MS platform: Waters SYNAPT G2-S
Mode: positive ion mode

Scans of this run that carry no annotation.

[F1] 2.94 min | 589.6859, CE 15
(110.071, 510) (170.048, 627) (196.970, 510) (300.044, 549) (311.878, 510) (327.140, 490) (376.040, 627) (411.253, 902) (418.086, 569) (427.745, 549) (446.100, 804) (466.948, 1000) (467.839, 549) (512.702, 510) (540.085, 510) (545.150, 667) (547.336, 647) (571.794, 667)

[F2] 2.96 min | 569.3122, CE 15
(569.312, 1000)

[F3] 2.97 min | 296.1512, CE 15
(63.916, 1000) (90.055, 575) (104.949, 553) (112.919, 553) (127.980, 873) (140.903, 553) (140.937, 596) (146.925, 575) (156.101, 873) (157.000, 979) (172.859, 809) (175.025, 660) (182.098, 617) (197.879, 681) (206.923, 745) (215.826, 638) (225.057, 511) (241.108, 702)

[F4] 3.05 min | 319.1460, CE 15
(124.859, 284) (134.092, 500) (150.913, 648) (167.915, 743) (174.885, 297) (177.910, 527) (190.158, 1000) (207.087, 338) (215.832, 297) (227.975, 284) (231.855, 284) (242.079, 378) (247.114, 406) (249.090, 378) (253.121, 270) (257.828, 959) (261.270, 338) (275.804, 581)

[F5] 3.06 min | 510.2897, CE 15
(164.919, 460) (180.096, 349) (194.026, 810) (201.127, 317) (202.821, 349) (214.104, 317) (237.123, 476) (293.331, 365) (312.970, 270) (326.816, 286) (348.206, 397) (395.782, 365) (398.818, 1000) (409.714, 349) (410.745, 381) (412.276, 349) (432.081, 619) (452.725, 302)

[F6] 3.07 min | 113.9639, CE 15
(90.045, 1000)

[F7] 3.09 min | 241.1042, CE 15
(50.960, 500) (76.039, 500) (95.941, 516) (102.045, 594) (103.954, 516) (109.945, 531) (116.914, 641) (133.098, 516) (139.001, 812) (147.912, 578) (153.922, 594) (181.019, 469) (190.934, 672) (195.954, 594) (198.874, 1000) (233.119, 828) (233.998, 578) (237.257, 531)

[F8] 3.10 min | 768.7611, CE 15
(70.066, 219) (110.071, 339) (213.121, 239) (244.971, 259) (257.105, 223) (434.827, 235) (464.885, 211) (472.942, 283) (530.671, 211) (672.954, 267) (708.757, 271) (711.796, 235) (727.965, 211) (741.800, 215) (760.401, 251) (764.631, 235) (765.371, 283) (768.768, 1000)

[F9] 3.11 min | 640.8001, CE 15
(70.065, 1000) (84.081, 1000) (110.071, 783) (122.069, 850) (136.073, 900) (250.157, 833) (340.171, 565) (389.157, 583) (396.441, 517) (499.541, 717) (505.686, 533) (518.667, 650) (569.300, 533) (579.785, 750) (582.346, 550) (612.803, 567) (638.361, 617) (639.275, 533)

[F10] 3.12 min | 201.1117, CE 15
(69.069, 423) (115.944, 385) (117.961, 385) (118.963, 461) (123.071, 487) (127.884, 1000)

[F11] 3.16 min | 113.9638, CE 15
(55.936, 739) (72.939, 609) (85.967, 696) (85.997, 1000)

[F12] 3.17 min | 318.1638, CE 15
(84.961, 290) (118.917, 657) (150.971, 452) (167.085, 548) (175.085, 661) (192.867, 258) (217.834, 548) (217.867, 645) (229.873, 387) (231.862, 419) (245.101, 936) (245.895, 1000) (248.039, 306) (252.912, 564) (256.031, 290) (258.844, 258) (314.333, 323) (318.161, 693)

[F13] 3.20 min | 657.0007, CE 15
(71.070, 461) (151.085, 492) (167.002, 354) (169.172, 492) (226.079, 385) (262.115, 461) (302.230, 354) (364.166, 908) (392.950, 631) (394.124, 369) (485.742, 1000) (554.946, 646) (562.166, 600) (583.327, 354) (600.803, 585) (646.371, 461) (649.575, 569) (651.342, 738)

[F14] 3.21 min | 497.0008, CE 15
(70.064, 322) (138.066, 322) (213.018, 949) (235.132, 339) (244.158, 525) (280.164, 373) (301.819, 339) (303.176, 322) (341.949, 610) (360.662, 881) (361.273, 1000) (384.817, 508) (385.680, 322) (392.768, 373) (410.384, 1000) (414.741, 644) (423.692, 322) (458.963, 407)

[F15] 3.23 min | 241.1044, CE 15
(50.079, 753) (59.003, 727) (73.893, 520) (137.946, 480) (140.894, 557) (155.143, 403) (156.888, 501) (166.978, 455) (167.148, 364) (169.952, 350) (171.809, 532) (190.214, 1000) (200.238, 649) (215.813, 364) (222.850, 506) (225.130, 416) (228.867, 416) (231.775, 935)

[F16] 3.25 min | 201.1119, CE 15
(113.962, 981) (121.959, 269) (144.866, 442) (145.915, 320) (153.935, 1000) (158.026, 327) (180.946, 789)

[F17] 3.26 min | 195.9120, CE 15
(72.937, 525) (97.957, 425) (100.078, 771) (108.052, 548) (117.934, 375) (120.954, 650) (130.902, 525) (130.967, 725) (138.966, 1000) (139.003, 350) (153.068, 525) (159.016, 525) (180.081, 650)

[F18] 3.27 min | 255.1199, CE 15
(95.953, 444) (98.975, 397) (115.963, 556) (133.101, 381) (140.061, 445) (150.907, 492) (155.861, 667) (156.893, 618) (163.910, 1000) (171.853, 444) (178.907, 651) (189.867, 426) (193.829, 381) (193.998, 667) (196.887, 413) (210.089, 571) (234.948, 444) (238.065, 619)

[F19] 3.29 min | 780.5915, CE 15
(125.867, 113) (157.056, 123) (459.749, 122) (649.354, 138) (715.656, 287) (719.016, 146) (737.054, 125) (753.992, 245) (756.680, 239) (757.491, 197) (758.687, 144) (771.887, 176) (776.188, 161) (777.182, 351) (777.381, 141) (777.397, 350) (777.986, 259) (780.589, 1000)

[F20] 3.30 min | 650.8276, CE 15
(129.104, 615) (187.977, 308) (195.072, 300) (264.118, 423) (295.067, 623) (327.223, 431) (327.307, 315) (339.283, 392) (418.792, 762) (450.735, 715) (481.166, 308) (572.243, 423) (584.320, 354) (595.807, 354) (615.642, 338) (632.966, 415) (648.498, 992) (650.818, 1000)

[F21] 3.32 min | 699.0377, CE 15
(70.067, 438) (257.153, 513) (317.979, 1000) (371.193, 380) (411.184, 289) (420.426, 504) (445.488, 438) (488.470, 364) (519.297, 430) (525.757, 521) (593.650, 661) (630.201, 538) (631.676, 372) (669.347, 885) (693.360, 306) (693.698, 645) (699.029, 766) (699.048, 347)

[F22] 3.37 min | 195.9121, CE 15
(52.082, 430) (59.962, 435) (72.937, 537) (79.019, 696) (85.000, 478) (85.983, 377) (89.941, 464) (92.024, 1000) (96.960, 667) (113.087, 609) (127.903, 594) (133.872, 493) (144.961, 377) (153.068, 406) (162.033, 449) (173.148, 420) (177.948, 507) (187.907, 435)

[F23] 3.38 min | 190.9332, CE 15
(100.957, 681) (107.049, 519) (135.040, 791) (135.045, 1000) (136.990, 539) (159.938, 649) (177.047, 875)

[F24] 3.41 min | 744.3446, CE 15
(110.074, 549) (328.873, 941) (333.020, 451) (358.066, 392) (364.047, 431) (368.834, 549) (385.409, 451) (475.730, 667) (476.737, 431) (503.278, 529) (533.183, 510) (555.721, 569) (562.216, 451) (578.844, 1000) (636.314, 647) (662.911, 588) (687.571, 412) (739.020, 824)

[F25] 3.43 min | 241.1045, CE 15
(101.019, 492) (118.064, 754) (132.905, 554) (155.844, 1000) (161.859, 600) (167.986, 461) (171.093, 539) (175.055, 800) (179.988, 662) (185.040, 723) (185.058, 508) (194.943, 461) (208.763, 539) (235.950, 477) (236.038, 477) (237.036, 584) (237.058, 677) (241.107, 849)

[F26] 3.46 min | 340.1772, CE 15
(125.977, 88) (130.959, 180) (134.875, 142) (137.911, 120) (140.874, 88) (141.022, 111) (152.988, 129) (155.066, 120) (159.016, 78) (160.888, 69) (163.043, 69) (167.909, 106) (174.989, 101) (201.848, 101) (250.873, 83) (278.829, 235) (335.342, 111) (340.179, 1000)

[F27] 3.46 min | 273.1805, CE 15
(105.034, 423) (105.067, 461) (113.979, 807) (122.060, 712) (124.901, 843) (126.869, 442) (131.919, 497) (133.913, 788) (139.865, 596) (140.988, 654) (144.958, 481) (146.920, 423) (148.911, 500) (155.860, 1000) (172.861, 596) (173.931, 500) (191.942, 596) (257.076, 442)

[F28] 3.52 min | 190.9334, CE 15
(57.027, 260) (89.941, 241) (107.047, 1000) (135.045, 543) (147.012, 235)

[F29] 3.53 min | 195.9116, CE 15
(67.934, 636) (72.938, 864) (77.038, 364) (89.940, 523) (113.963, 825) (113.966, 230) (116.974, 1000) (117.933, 409) (118.921, 568) (120.951, 477) (138.952, 545) (138.966, 341) (155.006, 364) (169.076, 455) (170.070, 364) (174.186, 636)

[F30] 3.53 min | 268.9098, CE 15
(81.031, 1000) (111.995, 746) (128.990, 945) (130.061, 455) (135.005, 527) (145.090, 473) (150.915, 509) (154.021, 764) (156.890, 509) (178.891, 545) (180.922, 873) (190.066, 400) (193.875, 527) (209.017, 436) (210.883, 836) (225.175, 455) (228.883, 673) (267.030, 618)

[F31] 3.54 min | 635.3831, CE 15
(70.064, 568) (132.990, 711) (158.085, 978) (166.088, 667) (215.072, 533) (251.950, 667) (299.251, 533) (311.193, 511) (336.821, 444) (345.093, 645) (372.763, 889) (385.221, 556) (417.793, 1000) (464.762, 511) (529.750, 533) (573.036, 533) (578.633, 467) (581.707, 733)

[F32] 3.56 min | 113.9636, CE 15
(54.016, 913) (62.079, 820) (62.933, 435) (70.056, 413) (75.988, 435) (78.068, 848) (79.068, 1000) (85.988, 370)

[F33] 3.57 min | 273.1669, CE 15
(112.921, 100) (123.044, 100) (132.904, 465) (133.031, 90) (134.943, 72) (140.916, 100) (141.869, 72) (145.142, 162) (149.909, 79) (170.911, 117) (170.919, 136) (180.917, 148) (225.105, 83) (230.848, 431) (231.197, 131) (231.959, 100) (257.904, 83) (273.168, 1000)

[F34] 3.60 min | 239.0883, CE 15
(72.937, 1000) (74.098, 455) (97.990, 939) (123.872, 697) (124.045, 717) (131.949, 879) (134.894, 667) (148.912, 424) (149.908, 455) (150.915, 424) (156.891, 576) (157.894, 636) (179.915, 727) (180.912, 545) (197.065, 636) (201.958, 606) (232.791, 818)

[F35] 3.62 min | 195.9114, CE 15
(56.939, 206) (72.936, 1000) (104.077, 222) (104.973, 231) (107.070, 446) (116.977, 368) (120.954, 360) (125.140, 300) (136.045, 222) (140.047, 608) (142.861, 214) (145.090, 240) (162.101, 292) (164.998, 583) (167.986, 428) (184.082, 231) (193.954, 206) (194.180, 651)

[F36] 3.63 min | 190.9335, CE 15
(83.931, 333) (106.041, 508) (107.049, 302) (108.048, 428) (135.045, 1000) (149.907, 524) (152.908, 476)

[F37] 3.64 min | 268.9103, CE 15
(56.967, 214) (102.931, 225) (127.982, 270) (131.088, 405) (132.903, 180) (133.983, 371) (148.924, 528) (155.860, 652) (156.892, 191) (172.861, 270) (184.084, 348) (192.872, 405) (206.873, 236) (210.881, 1000) (225.100, 225) (228.894, 281) (233.855, 191) (241.087, 202)

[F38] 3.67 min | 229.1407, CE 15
(80.947, 698) (105.047, 358) (124.976, 1000) (129.894, 509) (131.029, 415) (132.906, 302) (134.903, 603) (139.872, 472) (146.917, 340) (149.904, 509) (150.913, 906) (151.039, 604) (155.860, 490) (167.918, 377) (169.904, 623) (187.076, 490) (187.882, 358) (225.025, 566)

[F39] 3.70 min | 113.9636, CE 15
(50.981, 178) (54.048, 245) (72.953, 108) (78.042, 102) (79.928, 126) (91.938, 1000) (92.956, 192) (104.117, 84) (105.906, 132) (107.085, 114) (109.056, 216)

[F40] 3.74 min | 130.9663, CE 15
(98.962, 738) (119.074, 1000) (126.962, 556)

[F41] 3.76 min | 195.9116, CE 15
(62.082, 353) (71.975, 339) (72.936, 519) (72.939, 355) (81.972, 384) (97.953, 432) (105.958, 484) (113.965, 742) (115.968, 450) (120.955, 629) (129.850, 661) (130.037, 871) (148.932, 403) (158.059, 419) (167.081, 1000) (167.969, 452) (175.194, 369) (185.138, 387)

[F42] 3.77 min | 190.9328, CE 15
(91.054, 339) (107.047, 287) (131.081, 373) (132.902, 475) (135.042, 1000) (151.937, 269) (152.190, 390) (153.910, 390)

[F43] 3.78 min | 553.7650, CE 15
(70.066, 497) (83.069, 967) (154.106, 500) (233.069, 733) (304.104, 550) (349.172, 700) (351.683, 1000) (388.193, 850) (411.259, 633) (421.747, 600) (422.206, 650) (458.741, 567) (471.222, 817) (474.725, 850) (486.271, 500) (487.561, 517) (512.254, 833) (535.274, 533)

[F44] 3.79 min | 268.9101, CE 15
(132.905, 315) (135.082, 317) (139.878, 492) (140.927, 746) (149.997, 302) (155.857, 540) (157.888, 1000) (166.935, 968) (179.018, 492) (196.881, 381) (198.926, 446) (198.933, 503) (210.118, 270) (217.857, 952) (226.926, 381) (228.093, 730) (244.065, 333) (264.794, 302)

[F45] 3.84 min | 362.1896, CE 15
(118.143, 307) (121.905, 324) (136.060, 307) (193.056, 342) (201.888, 316) (212.924, 395) (222.247, 316) (225.991, 281) (232.232, 377) (250.220, 456) (262.175, 281) (267.257, 316) (267.834, 316) (310.071, 342) (315.826, 333) (324.076, 281) (350.423, 290) (362.190, 1000)

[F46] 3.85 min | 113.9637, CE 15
(81.204, 1000)

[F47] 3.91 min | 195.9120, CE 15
(72.937, 1000) (96.078, 419) (99.923, 203) (102.925, 216) (107.049, 178) (109.067, 343) (113.963, 410) (113.966, 131) (120.948, 203) (122.939, 381) (124.112, 242) (124.906, 229) (125.157, 292) (138.961, 254) (156.890, 331)

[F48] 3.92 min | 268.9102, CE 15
(114.960, 609) (118.873, 478) (128.872, 587) (131.039, 626) (144.939, 457) (149.910, 565) (150.915, 500) (152.876, 457) (156.890, 845) (158.889, 652) (160.887, 804) (171.935, 1000) (187.880, 848) (189.948, 522) (193.057, 761) (212.876, 848) (230.878, 565) (240.090, 478)

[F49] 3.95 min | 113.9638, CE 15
(55.007, 360) (59.916, 300) (72.103, 400) (76.915, 400) (89.034, 1000) (95.927, 500)

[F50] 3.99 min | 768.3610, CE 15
(111.073, 142) (129.102, 328) (156.077, 215) (252.976, 137) (303.374, 181) (325.146, 161) (456.224, 186) (504.209, 235) (581.892, 161) (600.142, 147) (625.679, 181) (678.239, 127) (695.333, 240) (751.358, 215) (762.355, 161) (764.053, 225) (764.271, 186) (768.360, 1000)

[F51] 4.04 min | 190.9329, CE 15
(105.068, 508) (107.052, 476) (122.974, 476) (135.042, 334) (135.047, 1000) (135.117, 921)

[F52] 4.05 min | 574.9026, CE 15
(72.080, 684) (83.120, 921) (141.105, 645) (175.119, 474) (197.123, 645) (209.106, 553) (240.141, 583) (245.146, 553) (263.061, 631) (284.794, 1000) (308.080, 487) (339.174, 540) (343.794, 592) (410.204, 487) (413.197, 513) (416.225, 579) (429.745, 553) (444.208, 631)

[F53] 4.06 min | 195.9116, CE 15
(72.936, 567) (75.937, 589) (96.962, 821) (109.067, 804) (113.964, 1000) (115.941, 447) (120.951, 388) (120.956, 769) (124.050, 317) (136.931, 354) (138.951, 536) (138.960, 303) (141.071, 464) (157.963, 571)

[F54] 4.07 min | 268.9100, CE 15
(90.960, 333) (116.932, 958) (132.904, 854) (139.864, 1000) (149.904, 396) (155.858, 333) (157.892, 479) (161.884, 667) (166.934, 667) (172.865, 375) (183.065, 771) (199.175, 583) (200.928, 708) (201.033, 417) (207.842, 688) (210.881, 479) (240.748, 646) (247.895, 562)

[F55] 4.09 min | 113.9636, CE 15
(52.017, 226) (63.039, 290) (73.008, 377) (77.880, 406) (79.103, 261) (81.043, 391) (102.972, 565) (104.856, 377) (104.987, 1000) (110.022, 232) (112.024, 359)

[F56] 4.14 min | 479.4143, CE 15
(91.054, 481) (117.070, 352) (139.060, 871) (171.116, 389) (179.045, 426) (180.108, 463) (181.098, 722) (187.055, 463) (256.912, 629) (293.758, 426) (333.174, 685) (345.162, 426) (357.783, 611) (379.717, 611) (380.715, 500) (426.707, 1000) (457.771, 629) (470.291, 667)

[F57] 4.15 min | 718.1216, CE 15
(88.038, 500) (134.131, 381) (139.083, 357) (139.131, 560) (140.083, 1000) (200.053, 310) (276.135, 286) (408.197, 369) (414.767, 333) (464.766, 488) (472.247, 286) (490.232, 357) (562.569, 286) (571.685, 274) (577.656, 298) (613.965, 810) (639.638, 440) (703.970, 357)

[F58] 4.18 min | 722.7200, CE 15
(252.135, 452) (359.033, 374) (370.360, 510) (384.170, 452) (422.005, 355) (453.268, 439) (552.887, 335) (574.809, 374) (599.809, 413) (650.327, 510) (692.036, 368) (698.379, 780) (699.034, 387) (703.877, 413) (717.806, 484) (719.989, 484) (720.379, 355) (722.714, 1000)

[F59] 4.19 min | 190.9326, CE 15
(105.069, 484) (119.086, 512) (148.901, 1000) (149.956, 442) (153.002, 372) (187.935, 326)

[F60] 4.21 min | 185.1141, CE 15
(97.935, 406) (98.963, 487) (102.953, 487) (127.891, 406) (129.892, 378) (131.067, 676) (142.079, 1000) (149.025, 784) (156.078, 729) (185.111, 865)

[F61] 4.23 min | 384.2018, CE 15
(96.991, 326) (122.945, 255) (126.852, 241) (131.944, 333) (151.042, 369) (198.816, 291) (246.074, 248) (254.866, 504) (276.920, 397) (308.032, 298) (308.289, 376) (340.210, 348) (343.395, 475) (366.749, 262) (367.202, 319) (373.740, 248) (376.818, 709) (384.205, 1000)

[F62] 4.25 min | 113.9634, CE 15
(51.032, 1000) (90.523, 469)

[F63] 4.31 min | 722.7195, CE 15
(129.064, 304) (134.042, 226) (141.871, 177) (183.149, 312) (186.126, 210) (312.691, 292) (337.729, 210) (344.346, 181) (346.186, 185) (359.033, 197) (360.277, 222) (417.927, 197) (441.691, 242) (569.005, 185) (699.362, 390) (699.718, 329) (722.709, 1000) (722.729, 620)

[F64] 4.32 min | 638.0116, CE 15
(120.996, 1000) (133.029, 570) (193.098, 333) (306.753, 361) (316.010, 389) (347.758, 500) (383.781, 361) (414.505, 681) (436.929, 445) (455.033, 653) (496.281, 417) (516.759, 500) (523.921, 806) (547.563, 500) (567.083, 653) (581.605, 431) (590.316, 778) (597.464, 417)

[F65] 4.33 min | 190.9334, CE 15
(83.499, 1000) (88.750, 621) (111.968, 965) (132.902, 792) (135.628, 483) (148.900, 685)

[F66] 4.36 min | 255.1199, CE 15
(60.000, 500) (63.927, 478) (76.096, 333) (131.884, 622) (131.977, 478) (132.904, 724) (139.865, 1000) (141.919, 467) (154.913, 767) (161.061, 355) (181.919, 433) (184.100, 511) (198.932, 378) (205.853, 378) (209.037, 333) (212.940, 456) (223.063, 778) (239.739, 522)

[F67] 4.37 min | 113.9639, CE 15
(84.558, 1000)

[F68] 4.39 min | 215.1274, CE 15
(69.070, 355) (83.087, 911) (91.055, 422) (96.958, 355) (97.970, 667) (101.934, 489) (102.926, 511) (115.970, 375) (116.933, 489) (121.877, 400) (124.898, 467) (124.968, 378) (126.971, 600) (156.048, 1000) (163.968, 467) (167.918, 467) (193.869, 462) (203.142, 911)

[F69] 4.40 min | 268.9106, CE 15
(80.999, 229) (83.036, 153) (96.961, 195) (105.002, 186) (121.000, 191) (132.996, 163) (136.968, 236) (137.029, 274) (153.023, 1000) (161.027, 251) (182.041, 181) (189.023, 386) (191.032, 161) (193.996, 144) (195.036, 228) (209.045, 204) (209.052, 364) (227.060, 468)

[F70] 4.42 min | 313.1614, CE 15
(79.888, 35) (92.897, 40) (97.057, 32) (143.014, 41) (164.931, 32) (174.807, 36) (182.073, 33) (202.861, 38) (211.870, 45) (231.053, 44) (265.160, 30) (275.062, 51) (289.187, 41) (289.946, 44) (290.841, 33) (295.153, 49) (301.015, 38) (313.161, 1000)

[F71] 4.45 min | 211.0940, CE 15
(96.959, 833) (98.060, 406) (100.968, 1000) (101.965, 567) (110.973, 541) (115.966, 672) (122.974, 622) (130.056, 541) (143.001, 892) (152.007, 514) (170.999, 838)

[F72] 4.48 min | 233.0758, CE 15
(56.966, 367) (105.000, 188) (113.047, 212) (120.997, 424) (132.904, 1000) (133.910, 285) (134.980, 269) (146.005, 285) (149.904, 228) (150.915, 251) (153.024, 668) (161.044, 302) (174.077, 196) (174.854, 326) (188.009, 277) (189.024, 228) (192.977, 236) (233.074, 497)

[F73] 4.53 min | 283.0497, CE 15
(108.958, 229) (109.982, 328) (120.951, 227) (128.949, 214) (132.906, 237) (133.909, 244) (141.969, 305) (152.984, 244) (154.002, 198) (155.985, 417) (156.992, 214) (166.979, 557) (172.863, 290) (173.866, 321) (191.040, 328) (199.859, 214) (209.874, 1000) (264.797, 237)

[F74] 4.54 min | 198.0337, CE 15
(116.963, 882) (120.954, 559) (125.083, 441) (137.100, 647) (138.900, 559) (138.949, 753) (138.954, 549) (144.926, 706) (150.915, 647) (164.908, 441) (173.078, 1000)
